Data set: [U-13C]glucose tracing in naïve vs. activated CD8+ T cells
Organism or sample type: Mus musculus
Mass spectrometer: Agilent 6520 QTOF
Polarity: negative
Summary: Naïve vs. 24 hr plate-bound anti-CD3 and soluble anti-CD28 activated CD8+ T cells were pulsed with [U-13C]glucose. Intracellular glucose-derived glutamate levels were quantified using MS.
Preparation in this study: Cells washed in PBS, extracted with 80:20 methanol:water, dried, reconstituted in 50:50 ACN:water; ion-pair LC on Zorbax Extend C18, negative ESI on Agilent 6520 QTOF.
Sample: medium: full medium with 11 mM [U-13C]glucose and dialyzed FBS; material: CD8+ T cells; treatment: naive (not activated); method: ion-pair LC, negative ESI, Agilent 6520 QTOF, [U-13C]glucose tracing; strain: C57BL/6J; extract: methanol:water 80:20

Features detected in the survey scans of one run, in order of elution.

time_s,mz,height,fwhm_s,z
361,1378.042,1.5e3,5,1
361,1261.122,1.1e3,5,-
361,651.542,3.4e3,5,-
361,883.381,3.1e3,5,-
361,768.462,2.7e3,5,-
361,593.584,2.0e3,6,-
361,918.366,1.7e3,5,-
361,1202.161,1.6e3,5,1
361,1174.181,1.4e3,5,-
361,1118.221,1.4e3,5,-
361,1497.956,1.4e3,5,-
361,1263.122,1.3e3,5,-
361,1178.181,1.1e3,5,1
362,858.401,3.6e3,5,-
362,1034.281,2.9e3,6,1
362,274.795,2.6e3,6,-
362,623.567,2.0e3,5,-
362,709.501,1.5e3,5,1
362,1004.305,1.2e3,5,-
362,1441.999,1.1e3,5,1
362,1321.077,1.1e3,4,-
362,770.469,1.6e3,5,1
362,1061.263,1.4e3,5,-
362,887.390,1.2e3,5,-
362,396.750,3.0e3,6,-
362,334.796,2.6e3,7,-
362,742.487,2.2e3,6,-
362,978.332,1.7e3,6,-
362,829.427,1.2e3,6,-
362,1384.040,1.2e3,5,-
362,802.454,3.4e3,6,-
362,653.549,2.2e3,6,-
362,392.753,2.2e3,6,-
362,690.545,1.9e3,6,-
362,808.466,1.6e3,2,-
362,801.450,1.3e3,6,-
362,625.575,1.2e3,6,-
363,520.692,2.9e3,1,-
363,172.942,2.0e3,10,-
363,692.544,1.5e3,1,-
363,634.593,1.2e3,1,-
363,290.856,2.8e3,1,-
363,136.983,2.6e3,1,-
363,160.915,2.4e3,2,-
363,86.986,2.1e3,1,-
363,222.868,1.8e3,1,-
363,162.911,1.4e3,1,-
363,424.833,3.6e3,1,-
363,414.803,3.4e3,1,-
363,616.769,3.3e3,1,-
363,548.781,3.1e3,1,-
363,412.806,2.8e3,1,-
363,674.726,1.8e3,1,-
363,494.817,1.4e3,1,-
363,426.831,1.2e3,1,-
363,686.755,3.6e3,1,-
363,754.741,3.0e3,1,-
363,684.757,2.5e3,1,-
363,752.746,2.0e3,1,-
363,688.752,2.0e3,1,-
363,562.805,1.8e3,1,-
363,820.735,1.7e3,1,-
363,630.789,1.5e3,1,-
363,300.885,1.5e3,1,-
364,762.774,3.2e3,1,-
364,832.760,3.2e3,2,-
364,898.749,2.3e3,1,1
364,768.786,1.3e3,1,-
364,1034.726,1.2e3,2,-
364,572.835,1.2e3,3,-
364,640.824,1.2e3,2,-
364,776.799,1.1e3,2,-
364,968.734,1.9e3,2,-
364,773.801,1.8e3,2,-
364,966.736,1.8e3,1,-
364,739.806,1.4e3,1,-
364,708.813,1.2e3,2,-
364,910.777,2.7e3,2,1
364,976.765,2.7e3,3,1
364,744.823,1.8e3,2,1
364,845.808,1.7e3,3,-
364,778.816,1.7e3,3,1
364,811.812,1.4e3,3,-
364,709.835,1.2e3,2,-
364,1079.749,1.1e3,2,1
364,875.783,1.1e3,2,1
364,1248.710,1.1e3,2,1
364,880.798,1.9e3,2,1
364,1112.741,1.7e3,3,1
364,982.780,1.6e3,3,1
364,777.819,1.5e3,2,-
364,743.823,1.5e3,3,-
364,948.783,1.3e3,3,-
364,947.786,1.3e3,3,-
364,913.797,1.2e3,3,-
364,1152.746,1.2e3,2,1
364,812.811,1.6e3,3,1
364,967.000,1.5e3,3,-
364,879.798,1.4e3,4,-
364,1015.774,1.1e3,4,1
